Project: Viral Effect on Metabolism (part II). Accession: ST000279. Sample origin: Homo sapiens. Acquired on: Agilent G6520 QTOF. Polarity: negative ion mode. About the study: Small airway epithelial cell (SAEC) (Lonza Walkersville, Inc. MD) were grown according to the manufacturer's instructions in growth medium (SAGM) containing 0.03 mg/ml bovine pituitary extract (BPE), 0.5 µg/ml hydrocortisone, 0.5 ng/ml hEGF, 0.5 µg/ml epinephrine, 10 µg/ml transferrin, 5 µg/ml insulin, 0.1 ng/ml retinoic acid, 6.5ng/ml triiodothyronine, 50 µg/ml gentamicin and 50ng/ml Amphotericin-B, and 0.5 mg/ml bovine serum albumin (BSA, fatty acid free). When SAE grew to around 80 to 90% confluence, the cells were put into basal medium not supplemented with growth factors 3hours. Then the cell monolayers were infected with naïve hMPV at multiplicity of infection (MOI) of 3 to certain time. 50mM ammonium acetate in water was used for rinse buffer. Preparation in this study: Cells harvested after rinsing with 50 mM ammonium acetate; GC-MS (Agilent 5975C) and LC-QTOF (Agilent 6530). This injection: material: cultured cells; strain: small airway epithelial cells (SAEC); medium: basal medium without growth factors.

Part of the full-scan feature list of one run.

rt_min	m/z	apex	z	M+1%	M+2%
0.23	263.038	1.7e3	-	-	-
0.58	230.992	2.1e3	-	-	-
0.80	263.040	1.9e3	-	-	-
0.88	121.030	1.8e3	-	-	-
0.91	225.080	2.0e3	-	-	-
1.03	325.020	2.5e3	-	-	-
1.21	982.992	1.0e5	1	21	4
1.21	805.985	7.4e4	1	17	3
1.21	1040.038	4.2e4	1	26	5
1.21	1033.988	3.1e4	1	20	-
1.21	996.010	2.1e4	1	22	-
1.21	1176.236	2.0e4	1	36	10
1.21	955.971	1.9e4	1	20	31
1.21	261.061	6.0e3	-	-	-
1.21	727.992	5.1e3	-	-	-
1.21	137.026	2.8e3	-	-	-
1.21	336.324	2.7e3	-	-	-
1.21	269.248	2.1e3	-	-	-
1.21	969.000	1.9e3	-	-	-
1.21	208.934	1.8e3	-	-	-
1.21	339.199	1.7e3	-	-	-
1.30	180.990	2.2e3	-	-	-
1.35	211.064	1.8e3	-	-	-
1.53	230.991	2.6e3	-	-	-
1.60	599.526	2.2e3	1	36	50
1.63	242.177	4.4e3	-	-	-
1.63	396.347	4.3e3	1	33	-
1.63	280.983	2.3e3	-	-	-
1.65	336.326	2.3e4	1	28	3
1.65	426.357	9.5e3	1	31	-
1.65	59.014	8.4e3	-	-	-
1.65	249.024	5.3e3	-	-	-
1.65	366.336	4.5e3	1	29	-
1.68	253.077	2.1e3	-	-	-
1.73	448.263	3.3e3	-	-	-
1.73	755.458	3.2e3	1	52	-
1.73	781.472	2.2e3	-	-	-
1.73	564.341	1.9e3	-	-	-
1.73	783.443	1.7e3	-	-	-
1.75	607.383	7.2e3	1	38	-
1.75	291.103	3.2e3	-	-	-
1.75	502.248	3.1e3	-	-	-
1.75	351.095	2.6e3	-	-	-
1.75	334.144	2.2e3	-	-	-
1.75	446.268	2.2e3	-	-	-
1.75	590.346	1.9e3	-	-	-
1.75	462.276	1.9e3	-	-	-
1.75	516.273	1.8e3	-	-	-
1.76	432.265	3.5e3	-	-	-
1.76	414.253	3.2e3	-	-	-
1.76	271.084	2.3e3	-	-	-
1.76	391.242	2.3e3	-	-	-
1.76	174.059	2.2e3	-	-	-
1.76	661.372	2.0e3	1	68	-
1.76	404.231	1.9e3	-	-	-
1.78	325.020	3.6e3	1	20	-
1.78	388.135	2.4e3	-	-	-
1.78	220.064	2.2e3	-	-	-
1.78	529.286	2.1e3	-	-	-
1.78	617.353	2.1e3	-	-	-
1.78	262.074	2.0e3	-	-	-
1.78	365.109	1.9e3	-	-	-
1.78	361.190	1.9e3	-	-	-
1.78	377.189	1.7e3	-	-	-
1.80	253.021	5.9e3	-	-	-
1.80	202.054	3.7e3	-	-	-
1.80	461.289	3.6e3	-	-	-
1.80	475.299	2.9e3	-	-	-
1.80	663.351	2.7e3	-	-	-
1.80	418.251	2.6e3	-	-	-
1.80	463.286	2.4e3	-	-	-
1.80	255.027	2.3e3	-	-	-
1.80	592.332	2.1e3	-	-	-
1.80	474.263	1.8e3	-	-	-
1.80	318.148	1.8e3	-	-	-
1.81	275.220	5.2e3	-	-	-
1.81	121.029	3.7e3	-	-	-
1.81	473.285	3.5e3	-	-	-
1.81	165.021	3.3e3	-	-	-
1.81	274.053	3.0e3	-	-	-
1.81	345.089	2.6e3	-	-	-
1.81	472.254	2.4e3	-	-	-
1.81	664.340	1.8e3	-	-	-
1.83	122.968	4.3e3	-	-	-
1.83	470.256	3.6e3	-	-	-
1.83	609.357	3.4e3	-	-	-
1.83	515.290	2.6e3	-	-	-
1.83	665.339	2.3e3	-	-	-
1.83	476.323	2.1e3	-	-	-
1.83	497.277	2.0e3	-	-	-
1.83	304.170	1.9e3	-	-	-
1.83	689.354	1.8e3	1	66	87
1.85	416.268	8.3e3	-	-	-
1.85	188.939	3.6e3	-	-	-
1.85	232.925	2.0e3	-	-	-
1.85	192.069	1.7e3	-	-	-
1.86	447.274	3.7e3	-	-	-
1.86	204.913	2.7e3	-	-	-
1.86	176.981	1.7e3	-	-	-
1.90	417.271	2.5e3	-	-	-
1.90	635.359	2.4e3	-	-	-
1.90	503.276	2.2e3	-	-	-
1.90	488.285	2.1e3	-	-	-
1.90	471.265	1.8e3	-	-	-
1.91	581.368	7.9e3	1	37	-
1.91	609.347	3.8e3	-	-	-
1.91	663.338	3.7e3	-	-	-
1.91	449.290	3.2e3	-	-	-
1.91	489.285	3.1e3	-	-	-
1.91	513.295	2.6e3	-	-	-
1.91	514.300	2.3e3	-	-	-
1.91	460.304	2.1e3	-	-	-
1.91	665.332	2.0e3	-	-	-
1.93	407.280	7.9e3	1	31	11
1.93	459.309	5.3e3	-	-	-
1.93	435.286	3.5e3	-	-	-
1.93	476.333	2.9e3	-	-	-
1.93	365.228	2.2e3	-	-	-
1.93	599.376	2.2e3	-	-	-
1.93	583.343	1.8e3	-	-	-
1.95	433.295	2.1e4	1	30	-
1.95	390.253	5.1e3	-	-	-
1.95	487.284	5.1e3	-	-	-
1.95	591.336	3.9e3	-	-	-
1.95	463.296	3.0e3	-	-	-
1.95	402.312	2.7e3	-	-	-
1.95	598.514	1.7e3	-	-	-
1.95	347.210	1.7e3	-	-	-
1.96	626.546	2.9e3	-	-	-
1.96	595.540	1.8e3	1	39	-
1.98	599.525	9.3e3	1	47	43
1.98	396.347	6.8e3	1	31	-
1.98	242.176	6.6e3	-	-	-
1.98	571.496	5.1e3	1	42	38
1.98	623.572	3.4e3	1	50	-
1.98	585.340	2.4e3	-	-	-
2.00	426.358	1.3e4	1	29	10
2.00	59.014	1.1e4	-	-	-
2.00	627.557	5.9e3	1	42	38
2.00	535.519	5.5e3	1	42	8
2.00	591.581	5.3e3	1	45	14
2.00	348.325	1.7e3	-	-	-
2.01	563.550	1.0e4	1	47	10
2.01	223.133	2.0e3	-	-	-
2.01	651.602	1.8e3	1	38	-
2.03	366.337	2.0e4	1	27	8
2.05	336.327	1.5e5	1	24	4
2.05	157.123	7.7e3	-	-	-
2.05	253.092	5.7e3	-	-	-
2.06	308.295	8.1e3	1	31	-
2.08	334.310	2.8e3	1	25	-
2.08	364.357	2.3e3	-	-	-
2.08	285.097	2.0e3	-	-	-
2.13	512.971	2.3e3	1	25	80
2.13	498.957	2.1e3	-	-	-
2.15	205.159	3.3e3	-	-	-
2.16	464.998	1.7e3	-	-	-
2.18	123.011	6.1e3	-	-	-
2.20	188.940	5.0e3	-	-	-
2.20	255.026	3.8e3	-	-	-
2.20	204.913	2.8e3	-	-	-
2.21	233.045	1.3e4	1	11	10
2.21	247.054	8.4e3	-	-	-
2.21	269.042	3.0e3	-	-	-
2.21	337.235	2.3e3	-	-	-
2.21	134.973	1.8e3	-	-	-
2.21	261.064	1.7e3	-	-	-
2.23	154.947	2.7e4	-	-	-
2.23	186.973	7.7e3	1	14	-
2.23	285.046	5.2e3	-	-	-
2.23	253.020	4.6e3	1	17	-
2.23	215.036	2.5e3	-	-	-
2.23	202.054	1.8e3	-	-	-
2.25	168.965	3.4e3	-	-	-
2.25	174.956	3.4e3	-	-	-
2.25	500.948	1.8e3	-	-	-
2.25	205.052	1.8e3	-	-	-
2.25	269.247	1.8e3	-	-	-
2.25	234.047	1.8e3	-	-	-
2.26	172.958	3.5e4	-	-	-
2.26	98.952	1.7e3	-	-	-
2.28	136.937	7.8e3	-	-	-
2.28	1176.236	3.8e3	1	39	-
2.28	351.092	1.9e3	-	-	-
2.30	177.042	5.7e3	-	-	-
2.30	156.949	3.5e3	-	-	-
2.30	242.176	1.8e3	-	-	-
2.33	143.107	4.6e3	-	-	-
2.33	249.026	3.2e3	1	16	-
2.33	155.947	3.0e3	-	-	-
2.33	176.929	2.1e3	-	-	-
2.35	325.184	4.3e3	-	-	-
2.35	193.055	1.7e3	-	-	-
2.36	173.957	3.9e3	-	-	-
2.36	129.091	1.8e3	-	-	-
2.38	237.091	3.5e3	-	-	-
2.40	1015.984	5.7e3	1	32	13
2.40	866.007	2.1e3	-	-	-
2.40	116.072	2.0e3	-	-	-
2.41	119.036	1.8e5	1	7	-
2.41	982.991	1.1e5	1	20	3
2.41	966.997	1.1e5	1	20	4
2.41	255.233	7.6e4	1	18	2
2.41	966.000	5.7e4	-	-	-
2.41	283.264	5.1e4	1	20	3
2.41	940.001	2.5e4	1	22	4
2.41	996.010	1.9e4	1	23	6
2.41	955.971	1.6e4	1	22	34
2.41	125.007	1.5e4	1	8	12
2.41	1033.988	1.3e4	1	28	-
2.41	253.217	6.4e3	1	21	-
2.41	227.201	6.3e3	1	18	-
2.41	241.217	5.1e3	-	-	-
2.41	311.168	4.3e3	1	20	14
2.41	882.996	4.3e3	1	27	10
2.41	715.972	4.3e3	-	-	-
2.41	171.138	4.0e3	1	11	-
2.41	232.923	3.8e3	-	-	-
2.41	137.027	3.7e3	-	-	-
2.41	867.001	3.4e3	1	29	-
2.41	269.247	3.3e3	-	-	-
2.41	115.076	2.9e3	-	-	-
2.41	292.890	2.3e3	1	22	-
2.41	199.170	2.2e3	-	-	-
2.41	112.987	2.0e3	-	-	-
2.41	727.993	2.0e3	-	-	-
2.41	297.153	1.8e3	-	-	-
2.41	691.979	1.8e3	-	-	-
2.41	312.985	1.7e3	-	-	-
2.43	116.928	1.1e4	-	-	-
2.43	281.248	7.0e3	-	-	-
2.43	183.007	2.3e3	-	-	-
2.43	265.148	2.0e3	-	-	-
2.43	783.004	1.7e3	-	-	-
2.45	235.181	2.3e4	-	-	-
2.45	116.961	6.1e3	-	-	-
2.45	236.176	5.2e3	-	-	-
2.45	248.175	3.1e3	-	-	-
2.45	497.284	1.7e3	-	-	-
2.46	233.154	2.0e4	-	-	-
2.46	944.943	2.8e3	-	-	-
2.48	844.947	7.6e3	1	16	-
2.48	894.944	6.8e3	-	-	-
2.48	433.294	3.2e3	1	33	-
2.48	407.278	1.7e3	-	-	-
2.50	794.950	7.9e3	1	17	-
2.50	744.952	4.8e3	1	22	-
2.51	194.906	3.8e3	-	-	-
2.53	694.955	4.1e3	1	18	-
2.55	644.958	3.5e3	1	14	-
2.58	594.962	2.9e3	1	28	-
2.58	480.968	2.3e3	-	-	-
2.61	494.968	2.4e3	-	-	-
2.61	232.924	1.7e3	-	-	-
2.63	544.965	2.5e3	-	-	-
2.65	430.973	2.5e3	-	-	-
2.68	794.949	3.2e3	1	21	-
2.68	286.101	2.2e3	-	-	-
2.73	197.060	5.1e3	1	22	-
2.73	744.953	2.3e3	-	-	-
2.75	380.975	2.8e3	-	-	-
2.75	394.974	2.5e3	-	-	-
2.75	232.923	2.2e3	-	-	-
2.76	694.955	2.6e3	1	16	-
2.76	444.972	2.3e3	-	-	-
2.78	330.979	3.1e3	-	-	-
2.78	261.057	1.8e3	-	-	-
2.80	208.071	7.4e3	-	-	-
2.80	263.042	2.1e3	-	-	-
2.80	225.080	2.0e3	-	-	-
2.81	193.053	5.0e3	-	-	-
2.81	180.990	2.9e3	-	-	-
2.81	271.084	2.0e3	-	-	-
2.88	131.003	3.0e3	-	-	-
2.90	255.246	1.0e4	-	-	-
2.90	231.001	4.6e3	-	-	-
2.90	225.093	2.2e3	-	-	-
2.91	253.032	1.9e3	-	-	-
2.93	172.969	1.3e4	-	-	-
2.93	181.001	2.8e3	-	-	-
2.93	271.099	2.0e3	-	-	-
2.95	171.149	2.2e3	-	-	-
3.01	430.974	2.4e3	-	-	-
3.01	494.968	2.2e3	-	-	-
3.03	421.225	6.4e3	1	25	10
3.03	173.957	1.7e3	-	-	-
3.06	207.069	5.8e4	-	-	-
3.11	380.975	2.3e3	-	-	-
3.11	444.971	1.9e3	-	-	-
3.16	293.178	2.2e3	-	-	-
3.18	285.100	1.1e4	-	-	-
3.18	261.057	2.2e3	-	-	-
3.18	263.042	1.8e3	-	-	-
3.23	180.990	3.2e3	-	-	-
3.23	394.974	1.9e3	-	-	-
3.25	330.980	2.8e3	-	-	-
3.26	248.973	2.1e4	1	4	-
3.28	265.148	5.8e3	1	20	-
3.28	250.145	2.1e3	1	27	-
3.30	283.067	4.1e3	1	18	-
3.31	325.184	3.9e3	-	-	-
3.31	285.045	3.9e3	-	-	-
3.33	274.054	2.3e3	-	-	-
3.36	130.992	3.4e3	-	-	-
3.36	253.073	2.7e3	-	-	-
3.38	280.984	3.8e3	-	-	-
3.43	311.168	3.9e3	-	-	-
3.46	253.019	2.3e3	-	-	-
3.51	183.007	1.7e3	-	-	-
3.53	230.988	3.9e3	-	-	-
3.56	249.026	5.9e3	-	-	-
3.60	263.044	1.9e3	-	-	-
3.60	194.938	1.7e3	-	-	-
3.61	311.294	4.5e3	1	26	-
3.66	225.080	2.3e3	-	-	-
3.66	253.021	1.9e3	-	-	-
3.70	322.167	1.8e3	-	-	-
3.81	283.264	1.9e5	1	19	3
3.81	379.250	2.8e3	1	34	22
3.83	193.054	7.5e3	-	-	-
3.85	251.095	4.9e3	-	-	-
3.90	275.105	1.7e3	-	-	-
3.93	269.248	5.4e3	1	23	-
3.98	205.054	1.7e3	-	-	-
3.98	208.934	1.7e3	-	-	-
4.00	235.181	2.3e3	-	-	-
4.03	253.020	2.6e3	-	-	-
4.06	255.233	1.4e5	1	17	2
4.06	351.222	2.0e3	1	26	16
4.11	339.032	2.0e3	1	28	-
4.18	325.021	2.2e3	-	-	-
4.26	248.972	2.1e4	-	-	-
4.26	249.025	6.3e3	-	-	-
4.26	241.217	4.3e3	-	-	-
4.28	208.071	8.1e3	-	-	-
4.31	232.924	2.5e3	-	-	-
4.36	211.064	1.8e3	-	-	-
4.38	130.993	3.3e3	-	-	-
4.40	227.201	1.3e4	1	16	-
4.45	263.046	2.0e3	-	-	-
4.50	215.036	1.8e3	-	-	-
4.55	313.217	1.0e4	1	24	-
4.55	255.027	2.0e3	-	-	-
4.58	263.043	1.8e3	-	-	-
4.61	176.045	1.3e4	-	-	-
4.66	301.216	3.6e3	1	24	-
4.68	303.232	6.6e3	1	22	-
4.68	249.027	6.4e3	-	-	-
4.70	544.964	1.7e3	-	-	-
4.71	300.206	2.6e3	-	-	-
4.81	299.201	1.5e4	1	24	-
4.83	325.024	2.0e3	-	-	-
4.85	199.170	7.9e3	1	14	-
4.85	325.019	2.7e3	-	-	-
4.96	330.980	2.4e3	-	-	-
4.98	263.042	2.1e3	-	-	-
5.18	293.176	2.5e3	-	-	-
5.21	230.989	3.6e3	-	-	-
5.26	644.958	1.7e3	-	-	-
5.28	253.018	1.9e3	-	-	-
5.33	237.083	3.3e3	-	-	-
5.36	263.043	1.7e3	1	19	-
5.43	247.048	9.6e3	-	-	-
5.50	171.139	4.1e3	-	-	-
5.61	261.057	2.2e3	-	-	-
5.80	157.123	8.1e3	-	-	-
5.85	176.982	1.7e3	-	-	-
5.98	271.084	2.8e3	-	-	-
5.98	325.021	2.8e3	-	-	-
6.00	209.069	3.5e3	-	-	-
6.11	143.107	6.7e3	1	11	-
6.15	794.949	1.9e3	-	-	-
6.16	255.027	2.0e3	-	-	-
6.18	263.043	1.8e3	-	-	-
6.21	232.923	2.6e3	-	-	-
6.35	235.181	1.9e3	-	-	-
6.41	61.989	4.6e3	-	-	-
6.51	129.092	2.0e3	-	-	-
6.55	253.073	2.7e3	-	-	-
6.61	286.102	2.1e3	-	-	-
6.66	175.043	9.5e4	-	-	-
6.70	249.024	4.8e3	-	-	-
6.78	263.041	1.9e3	-	-	-
6.80	275.106	1.7e3	-	-	-
6.83	115.076	3.5e3	-	-	-
6.86	177.042	5.5e3	-	-	-
6.86	211.064	1.9e3	-	-	-
6.98	232.923	2.0e3	-	-	-
7.01	325.022	1.8e3	-	-	-
7.10	269.043	1.7e3	-	-	-
7.15	242.176	6.8e3	1	15	-
7.30	230.991	2.7e3	-	-	-
7.38	325.021	2.2e3	-	-	-
7.41	233.045	8.0e3	-	-	-
7.70	121.030	3.4e3	-	-	-
7.75	263.042	2.2e3	-	-	-
7.80	180.991	2.8e3	-	-	-
7.80	325.020	2.2e3	-	-	-
7.85	281.248	2.4e3	-	-	-
8.11	430.973	1.8e3	-	-	-
